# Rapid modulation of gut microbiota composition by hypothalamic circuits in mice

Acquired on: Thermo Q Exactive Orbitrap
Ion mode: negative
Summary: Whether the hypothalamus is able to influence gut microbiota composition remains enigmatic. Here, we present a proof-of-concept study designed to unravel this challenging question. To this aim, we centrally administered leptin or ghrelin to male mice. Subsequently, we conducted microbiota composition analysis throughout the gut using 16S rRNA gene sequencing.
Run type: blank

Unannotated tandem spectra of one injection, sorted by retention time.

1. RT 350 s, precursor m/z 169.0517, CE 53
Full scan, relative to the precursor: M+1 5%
61.988=59; 61.996=34; 69.009=32; 71.014=32; 91.990=49; 101.980=36; 134.867=100

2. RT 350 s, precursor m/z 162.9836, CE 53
61.988=100; 80.884=2; 116.923=4; 118.994=8; 146.049=3

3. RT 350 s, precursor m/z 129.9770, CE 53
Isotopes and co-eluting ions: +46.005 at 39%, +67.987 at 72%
58.626=5; 59.423=5; 61.988=100; 66.010=7; 68.754=6; 74.576=5; 100.023=6

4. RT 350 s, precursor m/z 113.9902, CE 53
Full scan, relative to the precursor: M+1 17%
50.543=17; 53.831=17; 68.996=96; 69.999=100

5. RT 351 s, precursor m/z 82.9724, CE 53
53.156=93; 79.253=100

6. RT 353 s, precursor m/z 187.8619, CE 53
61.988=100; 99.927=1; 127.014=1; 137.106=1; 141.869=61; 159.880=36; 187.862=7

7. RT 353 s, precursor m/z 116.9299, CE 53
73.030=2; 90.010=1; 91.992=1; 99.927=100; 116.930=56

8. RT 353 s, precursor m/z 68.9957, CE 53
51.664=98; 52.804=99; 64.716=100

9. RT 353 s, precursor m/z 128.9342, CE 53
54.209=13; 60.721=13; 75.219=14; 84.944=100; 89.150=12; 91.991=20; 92.203=12; 99.927=28; 116.808=13

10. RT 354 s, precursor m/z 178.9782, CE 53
79.958=6; 84.991=100; 91.992=9; 117.118=6

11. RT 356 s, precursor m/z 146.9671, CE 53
61.988=100

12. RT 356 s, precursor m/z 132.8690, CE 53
68.996=57; 81.993=3; 91.992=4; 92.966=3; 112.987=10; 115.922=4; 132.869=100

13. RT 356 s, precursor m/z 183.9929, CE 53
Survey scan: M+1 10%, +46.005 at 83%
68.996=100; 69.999=51; 91.993=6; 112.987=8; 113.990=22; 123.913=3; 137.907=6; 150.166=3

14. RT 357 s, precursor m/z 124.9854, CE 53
57.021=3; 61.988=100; 91.991=8; 105.861=3

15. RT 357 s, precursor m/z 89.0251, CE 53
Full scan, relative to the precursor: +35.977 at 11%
54.022=14; 71.858=15; 89.025=100

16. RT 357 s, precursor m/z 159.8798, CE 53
61.988=100; 77.042=15; 91.992=22; 141.870=70; 145.880=16; 159.881=48

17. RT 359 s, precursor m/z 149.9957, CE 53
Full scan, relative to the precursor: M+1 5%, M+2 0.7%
63.979=16; 91.991=39; 106.006=67; 119.926=17; 141.026=16; 149.995=100

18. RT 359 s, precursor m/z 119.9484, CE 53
59.078=1; 61.988=100; 91.992=2; 100.111=1

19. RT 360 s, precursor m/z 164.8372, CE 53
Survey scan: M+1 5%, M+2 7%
61.989=55; 65.999=15; 91.991=23; 164.838=100

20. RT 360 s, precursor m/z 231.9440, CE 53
56.036=2; 61.988=100; 91.989=3; 99.927=24; 100.935=3; 115.922=3; 116.931=4

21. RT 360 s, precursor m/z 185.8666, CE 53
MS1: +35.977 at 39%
61.989=100; 85.944=11; 91.991=17; 139.874=54; 139.904=31; 157.885=43

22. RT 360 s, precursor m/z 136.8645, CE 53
60.967=7; 65.999=25; 79.958=10; 99.927=18; 101.879=8; 136.864=100

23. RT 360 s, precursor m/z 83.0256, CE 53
56.990=8; 69.071=9; 72.002=7; 83.026=100

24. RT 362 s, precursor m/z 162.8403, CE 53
57.986=2; 61.988=100; 91.993=3; 112.845=3; 118.994=6; 162.840=41

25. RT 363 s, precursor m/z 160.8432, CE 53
67.068=3; 91.990=7; 101.881=4; 124.141=4; 160.844=100

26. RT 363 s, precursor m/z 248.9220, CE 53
61.988=30; 89.018=6; 99.927=100; 115.922=12; 116.930=6; 189.023=5

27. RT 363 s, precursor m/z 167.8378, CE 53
52.986=8; 66.010=8; 80.077=7; 91.990=16; 132.869=100

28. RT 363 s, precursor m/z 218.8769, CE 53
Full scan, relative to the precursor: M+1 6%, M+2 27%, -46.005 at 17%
61.988=100; 68.996=15; 91.992=4; 96.998=4; 98.853=4; 154.949=25; 172.884=5

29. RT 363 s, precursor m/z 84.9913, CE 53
51.496=12; 61.120=13; 61.180=12; 66.813=15; 76.965=14; 78.766=16; 84.991=100

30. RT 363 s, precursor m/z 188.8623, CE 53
61.988=100; 91.991=15; 142.870=21; 146.941=8

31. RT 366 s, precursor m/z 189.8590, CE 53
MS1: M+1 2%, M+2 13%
61.988=100; 139.874=1; 140.071=1; 143.867=53; 151.837=2; 161.877=35; 189.859=4

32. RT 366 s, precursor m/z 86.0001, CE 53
50.047=4; 67.732=4; 82.722=4; 86.000=100

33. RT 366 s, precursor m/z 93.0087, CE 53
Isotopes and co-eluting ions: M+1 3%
64.007=32; 65.015=62; 65.999=27; 93.010=100

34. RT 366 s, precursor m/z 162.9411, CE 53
61.988=100; 64.007=2; 82.982=2; 118.995=7

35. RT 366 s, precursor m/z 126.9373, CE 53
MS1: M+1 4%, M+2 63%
79.038=6; 82.947=100; 95.890=6

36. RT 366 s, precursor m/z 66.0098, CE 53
66.010=100

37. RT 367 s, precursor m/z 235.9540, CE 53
61.988=100; 65.655=4; 91.410=5; 91.992=7; 170.192=5

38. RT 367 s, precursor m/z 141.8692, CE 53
67.521=37; 68.408=35; 78.580=35; 99.927=100; 109.935=50

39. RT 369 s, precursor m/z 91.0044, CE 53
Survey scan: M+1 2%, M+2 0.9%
57.964=83; 69.025=90; 80.507=100; 88.671=83

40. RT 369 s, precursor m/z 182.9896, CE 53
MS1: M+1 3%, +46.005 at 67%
68.996=100; 112.987=28

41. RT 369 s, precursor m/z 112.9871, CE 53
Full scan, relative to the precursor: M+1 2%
68.996=100; 112.987=4

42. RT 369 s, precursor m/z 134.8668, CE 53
71.073=2; 91.989=2; 91.994=2; 99.927=11; 103.106=2; 111.121=3; 134.867=100

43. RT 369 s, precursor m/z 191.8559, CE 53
61.988=100; 63.993=5; 71.928=4; 91.992=13; 92.999=6; 145.864=50; 163.875=33; 177.800=4

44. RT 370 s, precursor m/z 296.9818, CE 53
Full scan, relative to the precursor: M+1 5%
55.059=3; 68.996=100; 112.987=17; 119.051=7; 183.014=12; 255.070=4

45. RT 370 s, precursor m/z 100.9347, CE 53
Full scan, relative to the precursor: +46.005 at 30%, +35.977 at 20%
66.112=49; 83.218=47; 91.404=51; 91.990=100; 91.995=60

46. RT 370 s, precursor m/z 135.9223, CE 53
59.990=9; 61.988=100; 65.015=18; 91.992=16; 99.892=10; 110.911=12

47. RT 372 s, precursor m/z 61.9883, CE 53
61.988=100

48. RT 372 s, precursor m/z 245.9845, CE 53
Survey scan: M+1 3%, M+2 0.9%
61.988=100; 68.996=1; 91.922=1

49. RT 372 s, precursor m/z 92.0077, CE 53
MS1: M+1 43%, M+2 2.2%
62.507=96; 69.124=95; 71.307=100

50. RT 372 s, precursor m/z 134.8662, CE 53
91.991=7; 99.927=8; 114.874=3; 126.994=3; 134.867=100

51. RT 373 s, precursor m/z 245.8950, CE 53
61.988=100; 68.996=1

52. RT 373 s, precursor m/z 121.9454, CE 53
61.988=100; 86.064=3; 91.989=4; 91.994=4; 98.889=3; 113.057=3

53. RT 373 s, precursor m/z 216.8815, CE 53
57.071=1; 61.988=100; 91.993=3; 99.927=5; 116.930=2; 124.893=53; 170.888=5; 178.904=3; 188.896=9

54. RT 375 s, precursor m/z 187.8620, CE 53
61.988=100; 91.993=1; 99.927=2; 141.870=61; 159.880=44; 187.863=7

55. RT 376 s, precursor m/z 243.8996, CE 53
61.988=100; 89.926=3; 151.915=1; 197.908=3; 243.900=5

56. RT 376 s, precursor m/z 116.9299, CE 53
73.030=3; 75.952=1; 90.010=2; 99.927=100; 108.004=1; 116.930=53

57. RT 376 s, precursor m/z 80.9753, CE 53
60.027=89; 73.330=95; 73.818=100

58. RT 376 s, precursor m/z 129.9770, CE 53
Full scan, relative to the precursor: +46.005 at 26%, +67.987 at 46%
61.988=100; 66.010=5; 74.077=3; 91.992=5

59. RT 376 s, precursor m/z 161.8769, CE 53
59.069=13; 61.988=55; 86.005=14; 87.096=14; 91.991=24; 99.927=53; 115.922=100; 143.867=52; 161.877=33

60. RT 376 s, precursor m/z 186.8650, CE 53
51.915=4; 61.988=100; 66.902=4; 85.099=4; 122.896=19; 184.901=4
